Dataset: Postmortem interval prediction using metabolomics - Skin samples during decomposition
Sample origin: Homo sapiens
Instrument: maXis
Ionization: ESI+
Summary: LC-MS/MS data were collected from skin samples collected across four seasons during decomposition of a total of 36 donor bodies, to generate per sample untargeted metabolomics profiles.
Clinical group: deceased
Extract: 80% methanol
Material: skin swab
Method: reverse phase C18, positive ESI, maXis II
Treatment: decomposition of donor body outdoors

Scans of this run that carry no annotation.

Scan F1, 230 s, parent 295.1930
96.0854(190); 133.0122(134); 209.0871(361); 209.1194(999); 210.1299(171); 249.1998(216); 251.1452(141); 257.1548(152); 259.1379(164); 261.1808(143); 275.1577(158); 277.1540(241); 293.1348(199); 293.1729(500)

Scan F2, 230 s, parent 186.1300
99.0658(91); 111.0784(23); 117.0197(103); 125.1015(108); 127.0876(84); 146.0840(83); 163.1145(252); 164.1024(84); 171.1054(83); 179.9868(72); 181.1260(177); 181.1568(48); 186.1306(999)

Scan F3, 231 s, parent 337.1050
335.1817(281); 337.1047(999)

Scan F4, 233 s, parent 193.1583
93.0548(105); 107.0808(102); 109.1046(86); 119.0908(90); 131.0867(111); 133.1043(240); 134.1151(135); 135.1085(369); 136.1128(102); 150.9987(95); 175.1292(93); 175.1525(621); 176.1464(163); 193.1621(999)

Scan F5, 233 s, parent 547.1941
164.0747(35); 199.0884(32); 203.0140(34); 233.0470(46); 233.0805(130); 251.1649(36); 321.1542(53); 335.1841(71); 337.0044(45); 337.1026(999); 337.1634(47); 337.1915(36); 338.1033(191); 339.1171(67)

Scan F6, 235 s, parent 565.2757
251.1496(52); 335.1829(81); 336.1924(31); 337.0457(126); 337.1041(999); 338.1104(179); 339.1026(33); 563.3534(55)

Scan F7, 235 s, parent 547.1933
233.0769(84); 234.0825(54); 251.1655(38); 337.0323(54); 337.1026(999); 338.1074(117); 339.1336(31)

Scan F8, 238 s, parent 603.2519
206.0952(41); 261.1109(281); 262.1245(47); 337.1133(52); 363.1815(37); 363.2039(41); 365.1315(999); 366.1374(243); 406.1046(30)

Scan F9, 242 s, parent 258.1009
105.0327(385); 160.9910(285); 163.0751(894); 164.0791(500); 179.0024(229); 191.0626(183); 194.0159(101); 197.0001(267); 209.0345(108); 209.0680(188); 215.0248(999); 239.0987(95); 240.1290(211); 258.0986(421)

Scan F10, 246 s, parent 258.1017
105.0336(399); 117.0907(171); 160.9889(480); 163.0750(583); 164.0764(391); 179.0010(366); 191.0383(161); 191.0566(264); 197.0019(632); 197.0809(140); 209.0597(221); 215.0236(761); 240.1283(354); 258.0977(999)

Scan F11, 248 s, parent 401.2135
90.0568(191); 160.9825(174); 163.0797(322); 189.1009(274); 193.1265(240); 195.0572(191); 227.1376(243); 245.1467(280); 261.1188(180); 296.1076(220); 381.2122(200); 383.2017(248); 399.2128(365); 401.2153(999)

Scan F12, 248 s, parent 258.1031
105.0396(268); 106.0283(194); 106.0409(272); 123.0366(241); 133.1015(245); 163.0745(999); 164.0533(190); 179.0070(490); 181.0576(284); 196.9908(439); 215.0150(567); 240.1184(198); 240.1373(214); 258.1031(381)

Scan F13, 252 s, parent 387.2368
135.0828(508); 161.1199(474); 162.0943(508); 227.0951(618); 228.0624(533); 245.1207(601); 249.1462(491); 251.1281(601); 263.0777(474); 313.1885(474); 333.2320(609); 351.2482(482); 369.2294(999); 385.2487(618)

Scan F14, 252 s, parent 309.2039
99.0477(118); 125.0574(207); 149.0561(175); 199.0301(143); 209.1151(173); 223.1294(139); 231.0836(126); 249.1516(257); 275.2067(179); 291.1815(160); 293.2101(150); 307.1651(259); 307.1895(177); 309.2004(999)

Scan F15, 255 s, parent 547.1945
163.0730(34); 229.0789(38); 233.0396(66); 233.0780(122); 261.1165(52); 294.1290(41); 307.1591(59); 309.1689(42); 309.1926(39); 337.1036(999); 338.0981(119); 339.1195(59); 342.9118(39); 409.1898(35)

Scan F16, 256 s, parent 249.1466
114.0599(111); 121.1074(115); 125.0696(79); 126.9841(111); 163.0824(75); 164.0783(53); 164.1277(77); 189.1685(105); 205.1487(92); 231.1622(66); 233.1902(94); 247.1013(53); 249.1440(999)

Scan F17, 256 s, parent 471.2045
227.1270(43); 233.0774(460); 239.1112(90); 244.1833(49); 245.0779(56); 245.1195(60); 259.0923(494); 260.0733(78); 260.0992(174); 261.1092(999); 262.1169(168); 301.0910(54); 315.1571(50); 469.2461(107)

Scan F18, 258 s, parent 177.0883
160.0520(70); 177.0865(999)

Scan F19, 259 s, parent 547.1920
159.0955(37); 163.1518(37); 173.0400(42); 233.0831(203); 261.1096(75); 285.1257(37); 293.1812(59); 303.1616(38); 307.2039(43); 337.1022(999); 338.1073(264); 427.1504(50); 545.2617(49); 545.3234(51)

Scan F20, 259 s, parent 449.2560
189.1165(277); 195.1021(332); 227.1328(273); 245.1308(470); 277.1085(350); 291.1053(281); 293.1670(281); 307.1407(357); 333.1593(397); 391.1823(372); 415.1901(346); 415.2301(816); 447.2242(944); 447.2726(999)

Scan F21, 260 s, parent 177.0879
95.0420(72); 116.0624(51); 177.0863(999)

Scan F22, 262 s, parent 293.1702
129.0706(888); 148.0479(610); 153.0952(657); 171.1304(555); 177.0887(786); 179.0084(906); 183.1026(749); 235.1326(583); 236.1367(990); 241.1795(648); 274.1504(583); 275.1280(610); 277.2144(999); 287.1198(823)

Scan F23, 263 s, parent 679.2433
335.1666(45); 337.1040(674); 338.1077(174); 349.1923(47); 351.2119(143); 353.2316(62); 363.1657(51); 365.1328(999); 366.1096(75); 366.1415(200); 367.1437(81); 367.2122(71); 368.2073(52); 677.3448(63)

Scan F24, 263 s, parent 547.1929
233.0760(87); 236.0589(41); 261.1580(46); 307.1347(45); 309.1521(47); 335.1693(51); 335.1930(76); 337.0055(36); 337.1003(999); 338.0467(38); 338.1088(268); 339.1095(73); 351.1693(45); 545.2910(63)

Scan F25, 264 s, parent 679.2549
211.1348(32); 335.1474(46); 337.0299(35); 337.1016(357); 338.1084(109); 351.2168(240); 352.2206(34); 353.2142(101); 365.1343(999); 365.1977(38); 366.1385(201); 367.2164(55)

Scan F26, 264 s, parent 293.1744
99.0382(999); 115.0356(515); 133.0699(620); 147.0928(631); 163.1503(620); 177.0766(673); 192.0246(757); 223.1310(557); 235.0890(978); 241.0382(557); 247.2156(683); 275.1460(578); 276.1143(799); 277.2187(988)

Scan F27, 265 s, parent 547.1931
179.1026(51); 208.1026(39); 233.0797(160); 261.1039(50); 269.0272(37); 293.1397(42); 307.1537(45); 335.1824(47); 336.1829(44); 337.1047(999); 338.1020(194); 389.1947(53); 545.2606(44); 545.2988(46)

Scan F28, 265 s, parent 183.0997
97.0987(59); 119.0857(94); 125.0523(94); 137.1038(56); 141.9402(52); 159.9610(89); 165.0965(156); 180.2214(94); 183.0991(999)

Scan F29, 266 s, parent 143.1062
95.0868(126); 125.0935(232); 143.1042(999)

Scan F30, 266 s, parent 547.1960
145.0900(38); 181.0782(39); 207.1242(41); 211.1314(40); 227.1566(39); 233.0775(245); 234.0909(49); 261.1056(101); 337.1045(999); 338.0977(183); 339.1003(72); 461.2625(42); 545.2001(53); 545.3281(64)

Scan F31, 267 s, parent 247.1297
124.0867(77); 149.8895(71); 177.0788(53); 189.0458(42); 207.1415(47); 215.0165(32); 217.0134(70); 220.9648(52); 225.9861(40); 247.1302(999)

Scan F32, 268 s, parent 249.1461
113.0422(11); 164.0422(48); 207.0938(31); 215.0339(45); 221.0453(26); 233.1581(22); 247.1327(25); 249.1447(999)

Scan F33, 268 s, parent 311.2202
100.0198(281); 116.0180(193); 118.0310(302); 151.1156(260); 166.9552(999); 168.0823(225); 168.9550(185); 222.9971(228); 223.0228(339); 254.0612(286); 291.1953(265); 293.1994(437); 295.2082(398); 309.2092(387)

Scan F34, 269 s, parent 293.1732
111.0769(466); 123.0432(497); 127.0662(302); 173.1129(333); 179.0797(311); 183.0500(351); 183.0979(999); 209.0791(333); 215.0315(306); 235.1223(977); 262.1064(329); 277.2234(426); 291.1259(306); 291.1451(338)

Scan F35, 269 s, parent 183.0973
90.9385(129); 147.0790(280); 147.1106(241); 159.9741(230); 165.0905(370); 167.1022(144); 177.9771(320); 183.0965(999)

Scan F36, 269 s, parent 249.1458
83.0257(74); 121.1031(117); 191.1798(49); 196.1286(47); 207.1671(63); 215.0153(76); 215.0583(99); 217.1250(137); 233.2219(70); 243.0494(63); 247.1452(58); 249.1463(999)

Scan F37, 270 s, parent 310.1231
84.0444(291); 100.0120(439); 166.9584(999); 197.9903(444); 198.0127(407); 209.1237(287); 226.1127(268); 233.1083(296); 254.0572(717); 255.0555(273); 290.2026(310); 291.2004(629); 293.1905(495); 293.2084(791)

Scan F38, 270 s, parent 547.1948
109.0850(46); 199.1032(65); 223.0854(49); 233.0768(192); 240.1369(49); 261.1149(152); 275.1172(52); 319.1194(48); 335.1766(47); 337.0662(222); 337.1046(999); 338.1062(232); 451.2546(54); 545.3159(83)

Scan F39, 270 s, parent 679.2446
299.1222(47); 335.1711(61); 336.1919(53); 337.0425(76); 337.1060(498); 338.1066(152); 351.2156(52); 363.1517(41); 365.1378(999); 366.1365(488); 369.2004(41); 421.2645(51); 493.2695(44); 677.3611(54)

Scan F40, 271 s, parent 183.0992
97.9669(116); 123.0835(87); 123.1126(45); 124.1189(209); 165.0733(145); 183.0978(999)

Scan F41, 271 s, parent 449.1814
163.0722(51); 203.1290(63); 227.1237(52); 241.1504(113); 245.1340(158); 259.1268(63); 261.1024(71); 333.0953(137); 411.2416(69); 429.2405(74); 431.2272(60); 447.1931(103); 447.2346(236); 449.1765(999)

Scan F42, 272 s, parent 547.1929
233.0791(191); 261.1121(109); 277.1791(41); 309.1951(41); 333.2041(53); 337.1034(999); 338.1053(170); 339.1091(49); 425.1401(38); 465.2391(37); 511.2263(39); 545.2730(38); 545.3096(44); 545.3640(75)

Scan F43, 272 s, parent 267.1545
97.0649(81); 150.1434(56); 163.1009(98); 178.1681(60); 195.0394(66); 209.0209(76); 209.1341(64); 221.1859(60); 231.1336(56); 249.1801(92); 250.1520(49); 265.1161(43); 265.1720(48); 267.1570(999)

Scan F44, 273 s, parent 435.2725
149.0551(56); 202.1018(52); 227.1298(68); 228.1348(55); 233.0786(64); 243.0703(59); 244.1300(49); 261.0955(52); 276.1783(57); 389.2186(58); 415.2327(67); 433.2243(165); 433.2617(88); 435.2762(999)

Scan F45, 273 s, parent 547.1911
227.1332(58); 233.0758(94); 233.1103(65); 261.1071(51); 304.1525(38); 309.2114(43); 335.1795(56); 337.1031(999); 337.2061(42); 338.1120(208); 359.1798(61); 487.2665(40); 545.3071(58); 547.1949(40)

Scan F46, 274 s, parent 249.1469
145.0967(569); 149.0965(784); 175.0962(615); 204.1827(753); 224.1028(938); 231.0841(999); 233.7929(707)

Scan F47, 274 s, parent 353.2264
106.0167(197); 181.0061(206); 183.0909(185); 187.1469(173); 206.1057(200); 225.0683(185); 250.1946(150); 253.0827(221); 273.1810(206); 285.1054(161); 293.1827(176); 301.2290(200); 335.1866(161); 351.2107(999)

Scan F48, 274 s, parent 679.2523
337.1059(574); 338.1022(86); 365.1364(999); 366.1335(180); 366.1711(34); 367.1721(39); 677.3681(30); 677.4140(42)

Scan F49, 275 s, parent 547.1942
203.0656(42); 227.0930(44); 233.0783(222); 245.1128(41); 261.1112(81); 307.1600(54); 309.2120(57); 333.0927(46); 337.0463(98); 337.1057(999); 338.1112(253); 351.2101(53); 385.0836(45); 526.3104(41)

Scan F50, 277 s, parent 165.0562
95.0463(65); 100.9791(62); 105.0271(62); 106.0361(68); 121.0261(74); 122.0214(118); 123.0828(93); 161.0184(73); 165.0551(999)

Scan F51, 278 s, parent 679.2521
191.1153(32); 227.1369(49); 337.0983(561); 338.1116(136); 340.0482(36); 349.2013(58); 353.1012(139); 365.1341(999); 365.1837(54); 365.2257(37); 366.0638(37); 366.1349(252); 367.0794(36); 367.1427(47)

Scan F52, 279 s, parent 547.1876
233.0830(170); 293.1645(31); 337.0255(36); 337.1059(999); 338.0438(37); 338.1086(175); 338.1982(33); 339.1089(37); 365.1385(38); 367.2093(37); 545.3448(47)

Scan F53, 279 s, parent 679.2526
337.0347(42); 337.0995(563); 338.1082(92); 338.1385(35); 363.2555(37); 365.1353(999); 365.1950(35); 366.1364(283); 367.1294(62); 367.1834(30); 425.2187(31)

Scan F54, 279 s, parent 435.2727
143.1101(51); 183.0977(51); 223.1432(51); 227.1204(58); 233.0750(57); 258.1547(49); 338.2538(45); 349.0817(47); 350.1667(51); 415.2834(59); 418.1978(49); 419.2119(50); 433.2394(146); 435.2706(999)

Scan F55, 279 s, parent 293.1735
85.0642(601); 99.0390(422); 123.0376(569); 125.0972(463); 143.1091(398); 212.0497(471); 233.1443(520); 249.1634(585); 257.1573(431); 275.1862(422); 275.2100(658); 277.2177(999); 291.1427(390); 291.1724(406)

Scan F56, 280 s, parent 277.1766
123.1165(63); 135.1140(51); 141.0198(75); 173.1262(56); 175.0689(52); 181.1281(66); 201.1526(56); 217.2005(61); 231.0341(57); 243.1730(63); 253.0317(71); 275.0878(53); 275.1358(52); 277.1772(999)

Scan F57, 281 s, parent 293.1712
93.0586(151); 93.0722(139); 95.0501(89); 123.0409(218); 135.0871(96); 155.1040(96); 161.1040(91); 183.1001(105); 205.1633(94); 209.1158(151); 235.1207(105); 291.1548(112); 291.1759(94); 293.1727(999)

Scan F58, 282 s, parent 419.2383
127.0816(57); 227.1124(84); 229.1276(52); 245.1470(49); 248.1161(48); 261.1104(105); 307.0797(45); 345.1897(44); 359.2281(47); 399.2234(123); 400.2467(50); 417.2148(59); 417.2667(76); 419.2410(999)

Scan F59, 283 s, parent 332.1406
97.0703(61); 121.0141(68); 123.0805(74); 149.0345(93); 149.0629(999); 150.0627(65); 165.0276(212); 165.0547(841); 189.0793(59); 189.1098(254); 195.0927(60); 277.2091(105); 313.1942(136); 314.2080(70)

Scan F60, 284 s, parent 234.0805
174.8284(162); 178.9903(147); 194.1157(159); 234.0841(999)

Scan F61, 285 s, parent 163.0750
91.0519(139); 105.0285(89); 141.0163(170); 163.0731(999)

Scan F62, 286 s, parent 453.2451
133.0875(151); 135.1160(179); 179.1046(184); 183.1033(151); 213.0861(149); 233.0844(156); 264.1528(224); 269.1351(182); 277.1962(226); 293.1404(151); 436.1550(151); 451.2402(615); 451.2697(459); 453.2462(999)

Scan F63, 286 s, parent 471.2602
91.0580(120); 155.1121(125); 171.1083(159); 192.1080(133); 227.1210(580); 233.0519(176); 233.0822(306); 245.1238(325); 259.1044(168); 261.1063(999); 283.1484(324); 453.2561(493); 454.2549(233); 469.2103(141)

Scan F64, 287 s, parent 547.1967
213.1099(53); 227.1360(60); 233.0729(155); 261.1006(64); 291.1223(62); 337.0441(128); 337.1060(999); 338.1090(110); 338.1512(45); 339.1040(46); 373.2179(77); 387.1971(154); 529.2985(73); 545.3141(76)

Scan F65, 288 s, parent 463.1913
179.1215(63); 182.1107(61); 189.1054(74); 220.1331(62); 233.0713(111); 251.1646(70); 261.1071(62); 347.1243(114); 443.2581(104); 460.2572(60); 460.2940(74); 461.2467(84); 461.2874(70); 463.1923(999)

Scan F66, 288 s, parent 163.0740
91.3777(466); 105.0286(999)

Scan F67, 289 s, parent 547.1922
149.0926(39); 227.1275(44); 233.0791(85); 234.0850(74); 261.1090(76); 303.1947(54); 309.2072(38); 333.1651(60); 337.0175(47); 337.1038(999); 338.1113(168); 545.2120(45); 545.3238(48); 545.3605(76)

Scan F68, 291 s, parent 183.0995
96.0574(243); 107.0664(139); 109.0659(191); 111.1133(175); 146.9878(139); 165.0644(154); 165.0855(186); 177.9815(86); 183.0970(999)

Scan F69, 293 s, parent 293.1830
109.0668(260); 111.0843(356); 123.0555(269); 138.0447(242); 149.0228(287); 163.1008(265); 177.1454(319); 197.1334(242); 220.1217(260); 241.1943(274); 245.0347(274); 246.1678(255); 275.2011(999); 291.1991(365)

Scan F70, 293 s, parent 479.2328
127.1134(180); 135.0829(170); 233.0428(252); 233.0791(999); 234.0815(228); 251.1755(196); 263.1051(175); 269.1373(244); 293.1812(193); 293.2136(193); 407.2689(175); 435.0221(170); 477.2459(366); 477.2911(435)

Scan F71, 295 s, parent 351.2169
85.0270(318); 109.0095(289); 121.1014(343); 150.1327(299); 155.1065(299); 209.1208(348); 213.0602(284); 223.1065(274); 231.0462(304); 262.1424(304); 271.1981(279); 303.0809(269); 349.1589(538); 349.2058(999)

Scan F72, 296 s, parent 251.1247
81.0696(999); 109.1073(842); 133.0984(857); 165.0959(828); 169.0828(457); 205.0101(600); 223.1793(928); 233.1558(899); 233.2349(243); 235.1136(542); 235.1535(828); 245.0923(728); 249.0845(300)

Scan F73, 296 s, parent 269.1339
99.0814(59); 112.0675(54); 121.1022(45); 133.0996(56); 177.1271(45); 206.1554(56); 206.1972(59); 215.0314(60); 233.1936(52); 251.0463(55); 251.1676(70); 253.1772(45); 267.1566(202); 269.1332(999)

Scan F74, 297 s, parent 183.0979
93.0711(427); 131.9704(540); 148.9819(322); 151.1777(395); 159.9722(999); 160.9897(338); 165.0685(314); 177.9545(403); 177.9771(201)

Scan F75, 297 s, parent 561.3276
125.0974(324); 157.0890(304); 189.1036(572); 213.1141(846); 227.1229(755); 245.1324(440); 355.2084(862); 373.2186(735); 387.2346(396); 401.2168(914); 415.2320(374); 543.2961(903); 543.3269(999); 561.3353(682)

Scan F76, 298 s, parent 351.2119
137.0987(61); 165.0869(64); 187.1316(50); 207.1140(75); 219.0046(49); 245.0018(59); 261.0540(54); 277.1439(72); 289.2115(62); 323.1117(69); 349.1491(52); 349.1993(90); 349.2399(131); 351.2122(999)

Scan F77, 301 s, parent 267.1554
111.0789(65); 119.0812(62); 121.0951(100); 129.0897(102); 137.1381(93); 157.0630(90); 205.1172(66); 215.1732(103); 225.1514(70); 240.0341(83); 249.1529(69); 249.1807(69); 250.1551(119); 267.1549(999)

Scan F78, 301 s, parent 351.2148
151.0909(395); 165.0948(345); 183.0922(611); 189.1165(762); 227.0837(639); 245.1603(352); 268.1665(409); 271.0351(345); 309.2083(424); 332.1709(323); 335.2112(460); 335.2349(316); 349.0216(517); 349.2005(999)

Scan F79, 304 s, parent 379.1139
105.0312(358); 123.0430(305); 133.0990(438); 161.0604(374); 211.0909(294); 218.1195(305); 251.1191(465); 278.3180(310); 296.1633(374); 313.0790(305); 343.2601(294); 377.0714(363); 377.2086(999); 377.2416(443)

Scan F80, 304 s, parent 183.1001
142.9601(131); 159.9510(112); 159.9723(220); 165.0903(135); 166.1012(150); 183.0979(999)

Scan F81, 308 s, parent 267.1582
83.0818(790); 128.1058(651); 145.1085(744); 165.1099(999); 225.1835(430); 231.0631(720); 232.0401(825); 245.0628(813); 249.1267(581); 249.1594(883); 251.2027(639)

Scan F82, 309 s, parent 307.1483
99.0786(417); 109.0594(342); 178.0785(310); 180.0982(454); 193.1179(395); 203.0754(288); 215.0179(369); 223.1097(459); 227.0580(470); 239.1111(363); 245.0782(470); 263.0836(641); 305.1791(475); 307.1501(999)

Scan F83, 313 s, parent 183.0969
131.9741(130); 159.9309(201); 159.9615(125); 164.0711(99); 166.1048(137); 183.0941(999)

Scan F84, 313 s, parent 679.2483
227.1139(47); 267.1061(37); 337.1037(444); 337.2273(43); 338.1082(76); 365.0526(61); 365.1334(999); 365.2003(37); 366.1352(158); 367.1469(46); 437.1831(67); 438.1916(49); 493.2385(36); 677.4213(54)

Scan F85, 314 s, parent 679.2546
335.2126(63); 337.1049(421); 337.2100(35); 337.2326(43); 338.1096(54); 365.0706(63); 365.1358(999); 366.1356(109); 367.1196(38); 367.1729(31); 381.1272(40); 677.3829(35); 677.4508(39)

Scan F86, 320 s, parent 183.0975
85.0195(125); 125.0515(116); 131.9708(94); 141.9565(88); 147.0795(52); 153.9627(57); 156.8467(97); 159.9687(289); 162.9613(44); 165.0607(121); 183.1010(999)

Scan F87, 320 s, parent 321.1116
75.0416(237); 97.0585(141); 144.0745(182); 165.0869(173); 167.0590(211); 183.1106(188); 193.0484(214); 261.1888(144); 285.0561(179); 286.1357(158); 297.0683(146); 319.1305(205); 319.1897(357); 319.2937(999)

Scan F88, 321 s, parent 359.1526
105.0301(115); 121.0280(136); 137.0296(98); 163.0784(999); 164.0741(115); 179.0673(514); 180.0705(89); 201.1524(80); 219.1308(93); 277.0432(75); 287.1817(85); 305.2236(77); 340.2949(83); 357.1759(85)

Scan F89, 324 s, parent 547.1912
111.0743(43); 157.1010(43); 181.0931(58); 189.1027(44); 233.0710(98); 267.0805(50); 282.0807(57); 329.2494(42); 337.0349(55); 337.1056(999); 338.1058(303); 428.0512(83); 527.3405(50); 545.3494(128)

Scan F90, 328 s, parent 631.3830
149.0600(999); 150.0643(117); 173.1145(30); 245.2262(48); 263.2366(146); 281.2446(409); 282.2436(65); 299.2563(428); 300.2634(84); 315.1233(172); 316.1225(43); 317.2696(126); 337.1030(69)

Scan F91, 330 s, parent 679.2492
337.1042(649); 338.1101(131); 365.1348(999); 366.1375(276); 367.1470(43)
